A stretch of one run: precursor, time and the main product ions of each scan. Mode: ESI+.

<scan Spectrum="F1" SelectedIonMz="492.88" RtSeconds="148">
<mz>478.1662 477.2674 475.2724 474.3195 457.1283 456.2177 454.3375 452.4161 448.1319 446.2806 436.2540 435.3090 434.5122 421.2639 376.8581 374.7639 258.8907 256.7865</mz>
<relInt>999 233 234 796 125 108 113 91 205 204 166 390 187 98 477 554 104 128</relInt>
</scan>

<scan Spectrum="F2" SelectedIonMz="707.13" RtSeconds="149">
<mz>689.6484 688.5900 671.3466 670.3721 669.6176 668.4014 660.4883 649.2954 648.3019 647.2703 646.3500 634.2681 590.5868 588.5096 587.6614 586.2979 561.5939 560.5480</mz>
<relInt>180 999 178 299 299 91 107 185 546 159 250 116 735 417 294 102 153 348</relInt>
</scan>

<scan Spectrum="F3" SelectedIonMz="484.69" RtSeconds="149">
<mz>467.2995 466.1306 453.2688 448.3224 446.3363 440.2140 435.3311 428.1330 427.0381 426.2859 424.4011 368.8879 367.9947 366.8942 366.1879</mz>
<relInt>25 117 999 47 125 24 668 36 61 39 31 58 30 59 23</relInt>
</scan>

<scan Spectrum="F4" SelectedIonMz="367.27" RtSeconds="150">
<mz>349.2007 337.2879 331.0240 324.1743 323.0850 321.3128 317.2652 310.0578 308.8132 306.7871 301.3589 267.1688 250.9821 249.1292 205.1228 203.0496 195.1978 187.1850</mz>
<relInt>699 153 367 50 81 46 48 92 999 199 36 42 95 159 57 48 225 60</relInt>
</scan>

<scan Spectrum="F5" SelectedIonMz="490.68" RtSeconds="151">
<mz>473.4016 472.3351 461.1280 454.2430 446.3300 439.2714 434.2208 433.0383 432.2833 422.1782 415.3697 414.4060 374.8752 372.7397 369.2228 258.9615 256.8484 254.8078</mz>
<relInt>39 999 44 218 69 88 67 75 74 34 371 81 169 156 34 35 138 46</relInt>
</scan>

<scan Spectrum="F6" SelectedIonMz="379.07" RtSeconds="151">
<mz>361.2850 360.2636 359.1261 351.2168 350.3866 349.7458 343.2158 342.3073 341.1534 335.1643 321.0236 320.3234 318.7808 310.3301 309.3020 262.7624 260.8958 258.9563</mz>
<relInt>384 349 111 124 133 91 999 537 361 215 326 172 188 187 105 116 340 113</relInt>
</scan>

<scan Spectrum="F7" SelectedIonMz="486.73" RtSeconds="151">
<mz>472.2509 471.3465 469.4113 468.3300 455.3870 451.1360 450.2128 442.1493 435.4761 428.9941 427.8449 426.7091 411.3042 370.9333 370.3220 368.8500 367.0685 254.9266</mz>
<relInt>135 79 121 999 131 80 115 106 62 288 158 84 849 357 99 112 71 133</relInt>
</scan>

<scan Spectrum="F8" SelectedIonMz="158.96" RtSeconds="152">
<mz>144.0083 141.0716 132.0585 130.9788 129.9813 117.0201 116.0068 113.0833 104.0542 103.0286 101.9272 99.0370 90.8817 64.8991</mz>
<relInt>75 116 69 999 477 32 34 53 90 88 35 21 688 25</relInt>
</scan>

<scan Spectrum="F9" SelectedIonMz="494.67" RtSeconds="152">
<mz>479.1910 477.4244 476.3178 468.1396 466.9976 466.1259 458.0844 450.3428 449.4384 448.3895 446.3499 437.0862 436.0929 426.3668 381.3347 378.9733 378.0880 258.7412</mz>
<relInt>69 277 999 40 48 38 68 75 57 208 80 55 62 73 29 35 33 34</relInt>
</scan>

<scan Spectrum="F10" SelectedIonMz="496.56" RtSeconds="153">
<mz>479.4420 478.3687 477.7197 468.3408 467.4101 465.4872 464.4037 460.1714 451.4547 447.2731 441.3212 440.2545 439.2015 438.1023 425.3517 413.4915 385.2211 365.3259</mz>
<relInt>185 986 183 123 297 246 183 280 107 164 319 999 168 344 150 106 112 425</relInt>
</scan>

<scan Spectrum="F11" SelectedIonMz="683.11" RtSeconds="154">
<mz>665.2950 664.3085 654.5831 646.7935 645.6284 639.1977 634.5308 625.1555 624.1329 623.1860 622.2739 620.3550 614.4271 566.8525 565.8311 564.6940 562.5421 521.2395</mz>
<relInt>153 448 147 657 296 203 214 588 548 142 143 146 229 999 314 599 283 250</relInt>
</scan>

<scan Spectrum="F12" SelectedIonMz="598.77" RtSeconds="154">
<mz>581.1879 580.1926 567.4095 563.2276 561.9285 560.2904 555.3481 554.2316 549.2614 541.1838 540.1658 538.5846 482.9558 481.9135 480.7918 450.3938 449.3182 431.3161</mz>
<relInt>352 999 945 347 405 468 398 729 775 766 504 296 488 274 257 296 247 369</relInt>
</scan>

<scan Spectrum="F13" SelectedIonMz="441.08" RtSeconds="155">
<mz>439.2287 425.3386 423.4978 405.1827 404.0375 402.9824 397.2630 383.2249 381.2140 372.7344 358.3245 327.1075 325.2065 323.2073 319.3026 315.1362 298.3390 290.2142</mz>
<relInt>52 60 93 230 77 72 74 116 57 84 50 67 999 133 62 149 61 55</relInt>
</scan>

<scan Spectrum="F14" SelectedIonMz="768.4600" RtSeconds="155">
<mz>751.3976 750.4167 749.6217 748.7140 737.4648 731.6172 730.8035 723.2927 710.4078 709.3777 708.3965 707.3941 652.3091 651.1012 650.1691 649.0690 465.3221 463.5164</mz>
<relInt>174 426 673 228 161 797 226 384 542 999 205 227 289 553 467 283 409 189</relInt>
</scan>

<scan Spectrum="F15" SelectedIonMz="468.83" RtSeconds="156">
<mz>453.1480 451.3323 450.2307 440.3492 437.3065 436.3166 433.1800 432.2755 430.4091 424.4101 419.3406 412.3219 411.0768 410.1454 352.8362 352.1355 350.8501 295.2080</mz>
<relInt>55 364 320 57 999 95 320 253 84 71 312 57 140 134 200 69 129 65</relInt>
</scan>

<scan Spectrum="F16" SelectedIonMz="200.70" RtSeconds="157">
<mz>198.0527 185.2179 183.0738 181.9881 173.1157 172.0155 171.0338 163.9493 163.1026 158.0608 156.9636 144.9766 143.9928 132.1700 104.8931 103.9446 82.8744 80.9064</mz>
<relInt>79 114 255 476 302 929 106 136 82 90 67 999 194 104 105 121 994 537</relInt>
</scan>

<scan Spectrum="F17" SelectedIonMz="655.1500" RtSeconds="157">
<mz>637.3080 636.3796 633.0528 624.4756 619.3198 618.3020 617.6235 616.1144 611.1328 597.3243 596.3966 595.3015 594.2922 538.7516 538.1047 536.9587 482.3289 422.1861</mz>
<relInt>318 376 219 295 781 999 244 292 343 505 874 549 184 854 220 325 221 173</relInt>
</scan>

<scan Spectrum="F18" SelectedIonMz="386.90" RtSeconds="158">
<mz>372.1299 369.1992 368.1452 357.9739 355.2301 354.0531 351.2719 350.2098 349.2466 348.1440 329.1688 328.3034 326.3984 293.2410 288.1755 269.0330 258.8764 210.1563</mz>
<relInt>299 546 999 322 475 433 585 982 285 535 460 663 503 661 574 235 290 438</relInt>
</scan>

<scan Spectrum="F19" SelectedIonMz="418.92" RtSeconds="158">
<mz>406.1513 401.2692 400.1132 397.8214 390.9522 389.9975 383.1669 382.1047 381.2737 380.0695 361.1826 359.0325 309.2244 303.1012 301.0182 291.3134 290.2747 283.2741</mz>
<relInt>85 386 277 90 433 500 159 175 99 132 398 100 111 305 160 108 845 999</relInt>
</scan>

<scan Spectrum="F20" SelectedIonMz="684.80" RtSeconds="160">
<mz>666.6647 665.5676 653.5890 652.5082 648.8602 647.8456 646.5346 634.4660 627.2084 626.2238 597.4290 569.1460 568.2625 566.3861 557.4318 537.3071 521.4091 503.4807</mz>
<relInt>135 88 52 999 106 90 47 588 85 430 196 95 170 107 61 53 896 349</relInt>
</scan>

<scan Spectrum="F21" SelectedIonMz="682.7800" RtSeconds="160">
<mz>665.4396 664.3403 663.5616 646.8863 645.9238 645.1264 637.5113 625.2164 624.4054 623.6259 622.5546 621.7021 566.7416 565.9489 564.7649 563.9460 562.4143 557.2559</mz>
<relInt>279 304 548 381 710 346 245 407 924 420 312 370 999 415 537 547 258 300</relInt>
</scan>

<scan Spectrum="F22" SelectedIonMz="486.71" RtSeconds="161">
<mz>472.3528 471.3322 470.3720 469.2272 468.3315 459.5114 457.2720 450.2675 443.4041 442.2023 430.2778 429.0753 428.1669 427.0341 411.3112 370.9401 368.8630 254.7841</mz>
<relInt>386 364 210 577 999 178 202 175 151 258 272 902 368 160 576 843 353 501</relInt>
</scan>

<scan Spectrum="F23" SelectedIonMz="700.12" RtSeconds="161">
<mz>681.6427 680.9761 671.1271 663.2745 662.5179 661.2006 655.0459 642.4598 641.2911 640.2975 639.1676 619.5001 583.6127 582.8690 581.0450 537.5067 527.3525 419.4784</mz>
<relInt>553 307 275 897 431 311 280 453 999 234 481 438 480 567 716 367 240 286</relInt>
</scan>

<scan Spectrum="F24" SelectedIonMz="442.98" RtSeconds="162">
<mz>427.3009 425.3287 424.3764 413.1303 407.3733 405.0325 399.2210 397.2938 385.1886 384.2074 383.0872 374.7683 362.3667 327.1317 326.1944 325.2398 208.8972 206.9178</mz>
<relInt>192 305 269 145 399 186 176 130 742 186 149 740 142 559 321 999 292 211</relInt>
</scan>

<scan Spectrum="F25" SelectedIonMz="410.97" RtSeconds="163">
<mz>396.3450 393.2662 392.1214 375.2383 374.3679 373.2687 370.9430 370.3191 367.1526 365.0763 353.1245 352.2567 350.9315 349.6685 329.0894 295.0068 292.7488 275.9156</mz>
<relInt>68 217 96 321 117 78 93 42 68 51 332 80 105 43 62 999 283 37</relInt>
</scan>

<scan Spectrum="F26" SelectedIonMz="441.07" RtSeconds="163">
<mz>426.2546 425.2755 423.2599 422.2684 413.3416 412.3172 411.0757 404.7511 403.2423 402.2773 398.2369 397.3121 396.4747 383.1743 381.0887 369.2119 325.2802 323.2396</mz>
<relInt>139 102 147 125 83 70 69 332 114 66 61 68 64 253 65 67 999 212</relInt>
</scan>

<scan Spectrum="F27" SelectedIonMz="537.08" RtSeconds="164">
<mz>519.3022 518.2762 509.2143 507.1846 501.0963 500.2028 493.0662 492.0520 480.1800 479.2036 478.3424 469.2408 468.2339 467.1925 420.9203 418.5119 290.3024 287.2202</mz>
<relInt>158 362 119 69 91 163 114 132 465 999 290 102 303 72 188 74 230 77</relInt>
</scan>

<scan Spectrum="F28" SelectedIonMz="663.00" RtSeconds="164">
<mz>645.3740 644.3145 635.4281 634.4783 631.5792 626.4050 625.7271 619.3613 605.2492 604.3588 603.3159 602.3553 546.5525 544.5145 543.7311 542.5948 431.0044 428.7366</mz>
<relInt>72 218 47 102 49 106 76 67 148 425 75 98 999 538 174 66 72 92</relInt>
</scan>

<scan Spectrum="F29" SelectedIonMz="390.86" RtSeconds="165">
<mz>373.1465 372.1670 360.2996 355.1583 354.1887 348.0735 347.1914 333.1530 332.3867 330.3294 323.1190 294.2748 293.1707 274.9200 272.8739 264.8578 218.1373 217.0915</mz>
<relInt>984 846 813 999 727 198 248 643 319 450 236 286 362 262 209 237 228 442</relInt>
</scan>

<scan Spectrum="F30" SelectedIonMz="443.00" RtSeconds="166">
<mz>427.1431 425.1481 424.1454 413.1938 412.4784 407.1488 406.1590 405.1328 399.2337 385.1855 384.4112 383.1752 374.8033 371.4032 363.2933 327.1924 326.2459 325.2540</mz>
<relInt>276 370 236 206 139 604 194 155 118 406 168 132 223 220 118 426 269 999</relInt>
</scan>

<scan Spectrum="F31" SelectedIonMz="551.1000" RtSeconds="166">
<mz>533.3558 532.4083 515.2011 514.3101 506.2961 494.3969 493.3481 490.6811 434.7870 432.8549 432.2089 430.8487 346.2772 304.2494 298.3379 294.1978 293.1694 280.2296</mz>
<relInt>156 410 115 134 100 90 110 108 999 850 54 167 62 121 78 116 74 63</relInt>
</scan>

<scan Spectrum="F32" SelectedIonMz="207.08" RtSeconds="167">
<mz>193.0712 192.0148 190.9639 190.0336 189.1746 186.0281 185.1763 179.0326 177.1626 175.0940 174.1446 165.1047 161.1056 153.0906 147.0329 137.0756 90.9277 72.9860</mz>
<relInt>506 151 999 46 831 259 57 270 242 36 51 83 390 43 62 36 32 79</relInt>
</scan>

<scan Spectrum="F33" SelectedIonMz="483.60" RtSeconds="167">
<mz>465.3280 464.6858 452.3562 451.3780 447.1525 439.4359 437.2058 434.3598 433.3264 424.9581 423.4458 366.7603 364.9354 329.2336 309.2536 290.2952</mz>
<relInt>88 24 999 664 125 22 22 735 458 57 21 130 66 71 39 46</relInt>
</scan>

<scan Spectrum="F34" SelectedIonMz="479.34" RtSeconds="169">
<mz>465.2455 464.1675 463.2446 461.3249 460.3572 451.3342 447.2958 443.0503 440.9607 435.3604 421.3820 420.6839 419.2100 381.2029 365.3287 363.0095 361.0337 253.0426</mz>
<relInt>279 999 122 558 555 159 415 146 142 159 311 274 268 154 165 267 238 113</relInt>
</scan>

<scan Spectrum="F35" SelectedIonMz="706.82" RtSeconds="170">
<mz>688.6241 687.4928 670.3317 669.5361 667.9615 662.4254 661.4193 648.5179 647.4721 646.1140 590.9191 589.9086 588.8102 587.7642 585.6305 574.5826 560.6056 398.4441</mz>
<relInt>917 708 457 999 295 228 379 807 971 285 347 431 400 303 937 213 917 368</relInt>
</scan>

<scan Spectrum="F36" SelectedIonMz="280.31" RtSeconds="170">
<mz>271.6981 270.9850 265.0368 262.2258 252.1591 249.1943 238.1843 237.0883 236.0564 223.0616</mz>
<relInt>35 136 999 58 34 29 63 605 164 20</relInt>
</scan>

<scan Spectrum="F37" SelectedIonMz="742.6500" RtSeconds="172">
<mz>724.3560 723.5125 705.8851 704.7439 703.2145 697.5000 684.3862 683.6227 681.3180 626.6124 624.8640 576.4625 485.3503 463.4087 462.3680 461.3075 439.4432 437.3465</mz>
<relInt>87 79 112 74 82 76 66 84 57 142 60 53 72 93 76 999 56 120</relInt>
</scan>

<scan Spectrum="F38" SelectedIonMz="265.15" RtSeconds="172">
<mz>256.1798 250.2652 249.0854 247.1357 237.1450 236.1714 233.1343 229.1116 221.1053 219.2182 206.8821 206.2533 205.0768 196.9416 166.0688 148.9457 120.0944 108.0612</mz>
<relInt>42 50 134 999 55 46 333 53 36 57 737 65 193 845 85 50 101 154</relInt>
</scan>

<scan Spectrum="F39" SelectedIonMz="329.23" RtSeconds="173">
<mz>311.2183 301.2507 293.0988 290.8637 289.7576 283.1414 274.1205 273.0731 272.0734 270.9308 269.0860 255.0994 252.9884 250.9997 238.1254 237.1389 200.1197 199.0824</mz>
<relInt>188 37 162 95 202 87 41 508 999 28 119 161 241 112 26 257 46 50</relInt>
</scan>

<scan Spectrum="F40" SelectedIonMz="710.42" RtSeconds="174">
<mz>692.5485 691.4874 674.3923 673.3553 672.7109 671.0449 666.3992 665.3706 653.2339 652.4761 651.4202 650.4542 649.4852 641.1609 593.9252 593.0692 591.4214 590.5197</mz>
<relInt>282 249 339 372 134 147 116 229 155 343 362 999 272 125 154 285 221 128</relInt>
</scan>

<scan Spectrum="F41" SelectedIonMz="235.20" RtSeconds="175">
<mz>227.2826 220.0826 217.1790 207.1020 205.1084 203.0332 193.0936 191.0524 190.0947 189.0831 179.0765 166.0965 165.0391 162.1494 147.1024 138.0606 110.0777 80.8841</mz>
<relInt>116 96 524 953 84 111 100 160 188 113 138 999 82 762 91 133 540 213</relInt>
</scan>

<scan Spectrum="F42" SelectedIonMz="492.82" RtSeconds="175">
<mz>478.3540 477.4971 475.2894 474.3700 457.1422 456.1716 454.1080 449.2498 448.3572 446.2599 436.3062 435.1746 434.0545 428.3909 376.9033 374.7514 258.8829 256.9446</mz>
<relInt>999 159 207 758 111 182 83 108 227 124 209 406 153 184 442 487 214 178</relInt>
</scan>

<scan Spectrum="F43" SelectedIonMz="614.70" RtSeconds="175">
<mz>605.4080 596.3759 582.5807 579.3058 578.4333 576.4127 570.3854 565.4290 564.4858 556.3981 554.4171 498.9973 497.9711 496.2529 494.5060 449.5032 433.8331 331.3236</mz>
<relInt>226 614 999 262 463 341 303 410 369 766 223 325 345 490 402 254 312 740</relInt>
</scan>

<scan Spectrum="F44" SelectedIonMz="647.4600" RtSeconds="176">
<mz>629.5311 628.5479 616.4689 615.4557 611.2749 610.3834 598.5677 597.4050 589.3636 588.3638 531.2063 528.8758 502.4398 480.4392 471.3246 459.3127 450.4554 449.4577</mz>
<relInt>166 194 245 836 205 133 143 719 346 528 311 246 693 999 157 219 287 223</relInt>
</scan>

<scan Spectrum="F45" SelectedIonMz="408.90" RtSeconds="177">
<mz>395.2033 392.2498 391.2322 390.2010 380.3214 373.2544 372.2961 371.2678 351.0365 350.2463 349.1172 348.0664 347.2026 335.3657 327.1985 315.2759 292.8445 290.7155</mz>
<relInt>293 139 902 231 150 519 221 223 664 189 228 138 145 316 250 222 999 635</relInt>
</scan>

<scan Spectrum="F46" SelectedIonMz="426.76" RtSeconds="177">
<mz>412.2613 409.2064 408.3430 399.1483 398.0792 397.1889 391.2905 390.3531 386.4384 384.2171 383.2598 369.0418 367.9492 367.0280 310.8625 308.7363 291.3164 261.7353</mz>
<relInt>82 160 110 173 390 531 190 999 100 83 112 774 94 112 330 189 733 117</relInt>
</scan>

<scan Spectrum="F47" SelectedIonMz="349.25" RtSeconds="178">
<mz>333.9338 331.0542 324.7598 319.2015 317.2225 313.1493 305.2477 303.2322 292.9865 291.9803 290.8689 289.1066 281.0999 272.9012 254.9084 253.1387 233.0271 195.1402</mz>
<relInt>528 751 135 242 776 481 200 176 126 578 999 311 128 153 146 102 195 132</relInt>
</scan>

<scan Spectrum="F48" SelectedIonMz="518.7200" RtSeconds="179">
<mz>501.2719 500.1773 490.5490 486.3586 482.3024 480.2358 474.3463 463.2386 462.2333 461.1224 460.1942 459.0976 458.1469 432.3754 403.0159 401.8971 400.9799 399.7641</mz>
<relInt>140 569 116 138 485 186 136 187 999 317 234 181 124 117 229 207 194 225</relInt>
</scan>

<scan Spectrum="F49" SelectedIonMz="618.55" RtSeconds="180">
<mz>600.2539 599.5598 590.5992 582.2866 581.1892 580.2912 579.1562 577.9374 561.2363 560.2696 557.3839 537.5084 501.9055 499.8701 498.4936 497.4566 492.4630 294.0989</mz>
<relInt>162 196 51 383 65 234 107 75 52 999 55 58 106 91 71 177 53 51</relInt>
</scan>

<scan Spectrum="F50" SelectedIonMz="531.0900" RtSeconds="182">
<mz>513.3613 512.2535 503.4216 499.4366 498.2085 495.2955 494.2338 492.2127 487.2462 486.1647 473.1706 472.2742 471.1703 470.3029 431.2878 414.8891 411.3481 295.0797</mz>
<relInt>304 473 999 99 98 166 393 118 166 308 178 141 203 107 104 237 156 112</relInt>
</scan>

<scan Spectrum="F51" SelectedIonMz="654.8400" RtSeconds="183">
<mz>636.8207 636.0208 632.1935 624.4650 623.4628 618.2619 616.3590 610.4289 597.1169 596.1918 595.1979 594.2427 575.3373 538.6255 537.8866 536.7397 535.9391 482.3471</mz>
<relInt>187 473 122 145 117 999 221 151 436 550 167 254 125 362 231 209 125 187</relInt>
</scan>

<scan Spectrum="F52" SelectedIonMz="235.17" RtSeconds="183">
<mz>227.8858 226.9001 220.0095 217.0259 207.0862 206.2309 203.1629 193.0277 191.0750 190.1349 188.9937 179.1151 166.0514 162.0954 149.1104 137.9417 110.0568 80.8712</mz>
<relInt>92 73 106 554 942 88 122 110 126 203 65 147 999 719 65 130 569 180</relInt>
</scan>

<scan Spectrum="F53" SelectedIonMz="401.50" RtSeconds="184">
<mz>392.1916 387.3936 385.1963 383.1693 370.3305 369.1410 364.9977 363.1975 357.1086 345.2334 343.1226 341.1498 321.3563 319.2481 285.1380 283.0991 279.3387 277.7921</mz>
<relInt>123 438 94 417 88 106 458 999 96 101 355 416 269 864 75 144 78 66</relInt>
</scan>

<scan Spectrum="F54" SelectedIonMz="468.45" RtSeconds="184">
<mz>453.3320 451.2771 450.2579 449.3589 437.3106 436.3050 435.2251 433.2624 432.0745 430.4021 419.4209 418.2700 411.3553 410.3034 409.2489 351.7704 349.8698</mz>
<relInt>31 72 104 108 332 999 72 47 93 22 97 450 41 65 33 27 31</relInt>
</scan>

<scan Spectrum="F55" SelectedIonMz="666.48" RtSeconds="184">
<mz>648.3649 647.3555 630.2399 629.3390 622.4304 621.2911 608.5310 607.3228 606.3420 605.5900 550.5343 548.6107 547.9484 546.7211 539.3909 534.3586 434.7231 317.1326</mz>
<relInt>130 241 231 130 107 134 412 283 110 123 999 854 151 106 74 98 96 155</relInt>
</scan>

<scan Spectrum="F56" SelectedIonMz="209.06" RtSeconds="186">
<mz>200.0086 193.0617 191.9790 190.9797 180.9823 172.9584 167.0890 166.0594 165.0538 163.9478 163.0416 152.9819 150.9152 136.0961 134.8627 125.1235 82.8934 80.8737</mz>
<relInt>97 64 141 999 532 57 78 158 219 62 91 236 81 36 43 113 317 394</relInt>
</scan>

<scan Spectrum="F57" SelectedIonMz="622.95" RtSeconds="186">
<mz>605.4483 604.1135 587.3094 586.2227 585.2836 584.2513 579.2977 578.3672 576.3111 565.1971 564.3772 563.3273 562.2341 506.7801 506.0634 504.9789 504.3029 291.0151</mz>
<relInt>300 811 298 580 134 295 140 226 111 410 999 319 372 448 395 303 275 215</relInt>
</scan>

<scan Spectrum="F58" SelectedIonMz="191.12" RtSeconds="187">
<mz>181.1015 176.1218 173.0332 163.0922 149.0960 145.1026 135.0242 122.9711 120.9892 116.9919 107.0104 94.9356 91.0114 66.9977</mz>
<relInt>72 49 106 999 57 59 472 457 34 28 210 368 31 33</relInt>
</scan>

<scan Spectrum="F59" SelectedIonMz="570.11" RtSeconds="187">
<mz>552.3839 551.2999 547.2900 542.3531 534.3412 533.2394 531.1527 525.1963 512.3365 511.3158 510.4141 509.3972 501.1402 453.2997 451.2809 447.3756 437.3506 393.1965</mz>
<relInt>88 97 49 62 52 171 52 85 150 999 374 44 59 92 41 44 132 56</relInt>
</scan>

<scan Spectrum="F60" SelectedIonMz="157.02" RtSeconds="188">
<mz>148.1205 142.0542 140.0576 139.0229 130.0714 128.9810 127.0588 125.0946 120.9799 115.0214 112.9955 112.0360 101.0154 95.9805 85.0892 83.0008 72.0211</mz>
<relInt>214 147 28 325 999 977 88 48 46 122 65 29 88 23 41 27 57</relInt>
</scan>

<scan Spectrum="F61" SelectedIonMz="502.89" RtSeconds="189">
<mz>487.1649 485.3432 484.3129 474.4121 471.2957 470.4562 466.3211 464.3977 459.3404 458.2513 453.2866 446.3539 445.1103 444.1106 443.1854 386.2296 384.8835 383.9170</mz>
<relInt>417 365 999 213 673 190 471 630 311 166 401 190 275 351 361 342 223 223</relInt>
</scan>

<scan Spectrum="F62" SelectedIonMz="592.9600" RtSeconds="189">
<mz>574.5072 557.2288 556.2255 549.3737 537.3150 536.3157 535.0851 534.2452 533.4390 476.8716 475.9745 475.0738 462.3139 437.3851 327.1229 312.0883 311.1973 309.1648</mz>
<relInt>297 490 658 338 241 298 347 313 289 651 246 352 241 263 433 339 278 999</relInt>
</scan>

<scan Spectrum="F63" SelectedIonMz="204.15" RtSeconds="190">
<mz>198.9115 191.1195 189.1827 187.1488 186.0615 182.1768 176.9976 176.1400 172.1566 169.1703 162.0231 160.0333 158.0447 148.0506 143.9646 134.1083 130.9644 130.0749</mz>
<relInt>84 84 47 45 365 69 51 999 100 33 113 264 253 189 147 29 80 100</relInt>
</scan>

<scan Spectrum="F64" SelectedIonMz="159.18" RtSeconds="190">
<mz>144.9227 144.0103 141.0154 131.9144 131.0161 129.9590 117.1480 113.0416 104.0700 103.0256 101.9422 90.9243</mz>
<relInt>22 42 102 92 999 452 27 54 104 160 24 266</relInt>
</scan>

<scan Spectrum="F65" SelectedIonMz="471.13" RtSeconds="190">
<mz>456.2202 453.4022 452.3059 439.3951 438.3781 435.1726 434.3008 433.0075 432.2765 427.3165 419.4271 414.3445 413.1816 412.2762 390.3177 354.9779 352.8489 295.1312</mz>
<relInt>170 338 999 478 161 467 336 164 197 188 314 215 914 193 264 568 288 221</relInt>
</scan>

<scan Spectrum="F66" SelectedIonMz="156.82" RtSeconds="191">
<mz>142.0208 140.0340 130.0799 129.0715 128.1570 127.1637 124.9564 114.9171 114.1519 112.9574 112.1090 111.0978 99.9908 97.0039 93.0337 83.0169 56.9331</mz>
<relInt>206 78 999 901 234 36 22 164 34 62 55 71 32 21 27 50 25</relInt>
</scan>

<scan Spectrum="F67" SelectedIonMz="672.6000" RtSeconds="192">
<mz>654.4417 653.5769 652.7597 639.4391 636.2682 635.4244 634.2562 629.4106 628.2859 614.2604 613.2951 612.4020 611.4584 609.3263 556.7263 555.8751 554.8012 554.0625</mz>
<relInt>551 517 249 220 805 598 218 239 234 999 479 623 224 217 521 392 481 407</relInt>
</scan>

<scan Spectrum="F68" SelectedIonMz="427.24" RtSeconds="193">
<mz>412.2238 409.2354 397.6964 391.3102 390.3949 389.1382 384.2465 383.0636 376.4050 368.8894 366.7197 347.2454 310.9048 308.9684 301.3371 292.9792 291.9635 290.8693</mz>
<relInt>56 40 164 212 656 122 86 53 64 501 150 46 225 149 142 44 269 999</relInt>
</scan>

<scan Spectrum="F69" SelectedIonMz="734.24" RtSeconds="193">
<mz>716.4742 715.3816 706.4274 705.4473 698.1368 697.1281 690.3469 676.1910 675.1479 674.2561 673.1697 659.3488 656.2443 618.1533 617.0161 614.9242 613.1548 477.2116</mz>
<relInt>135 148 999 110 105 120 80 831 203 389 115 348 169 174 353 168 85 181</relInt>
</scan>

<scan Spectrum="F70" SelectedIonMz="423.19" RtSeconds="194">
<mz>405.1677 404.1961 394.8740 393.8170 391.1923 387.1693 385.3210 377.3411 364.8859 349.2007 348.1914 341.2867 329.1487 322.2280 321.0365 306.8763 304.9788 290.3088</mz>
<relInt>354 276 156 377 150 764 147 154 999 265 162 207 149 205 153 617 259 273</relInt>
</scan>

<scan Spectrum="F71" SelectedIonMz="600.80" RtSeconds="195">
<mz>586.1689 585.3883 583.1478 582.2001 572.5964 565.2614 564.2688 562.5046 558.3658 557.3630 556.2314 544.1672 543.3074 542.5343 540.3190 484.7722 483.0128 482.3619</mz>
<relInt>168 180 300 397 135 140 618 154 133 353 193 988 360 999 345 649 133 207</relInt>
</scan>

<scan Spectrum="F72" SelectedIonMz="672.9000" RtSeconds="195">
<mz>655.2993 654.1538 637.1118 636.2225 634.2609 629.3615 615.6102 614.9335 614.3080 613.6638 612.5908 604.3743 556.7898 555.7692 554.7303 553.9855 552.6006 495.5985</mz>
<relInt>651 952 443 651 475 347 296 590 657 751 396 293 999 552 897 760 299 286</relInt>
</scan>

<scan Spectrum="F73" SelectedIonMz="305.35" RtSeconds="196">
<mz>289.6878 288.1168 287.1050 280.6927 277.2458 273.1647 269.1198 261.1289 260.1230 259.1537 247.0960 245.0027 241.1160 233.1459 231.0996 227.1603 210.9852 189.0778</mz>
<relInt>999 834 806 322 307 215 771 291 593 247 473 460 364 439 400 216 471 492</relInt>
</scan>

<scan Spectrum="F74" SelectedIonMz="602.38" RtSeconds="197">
<mz>584.3070 583.3950 574.4136 566.3949 565.2988 563.2499 559.5276 558.2233 557.3083 546.2460 545.2565 544.1904 542.3784 522.6798 486.7159 486.0221 484.8730 483.6934</mz>
<relInt>293 377 68 281 255 70 66 109 151 274 353 999 83 62 246 113 76 88</relInt>
</scan>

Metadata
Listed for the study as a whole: Pseudoalteromonas sp OT59, Penicillium citrinum
MS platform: LTQ FT
Data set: Interaction between Pseudoalteromonas sp OT59 and Penicillium citrinum
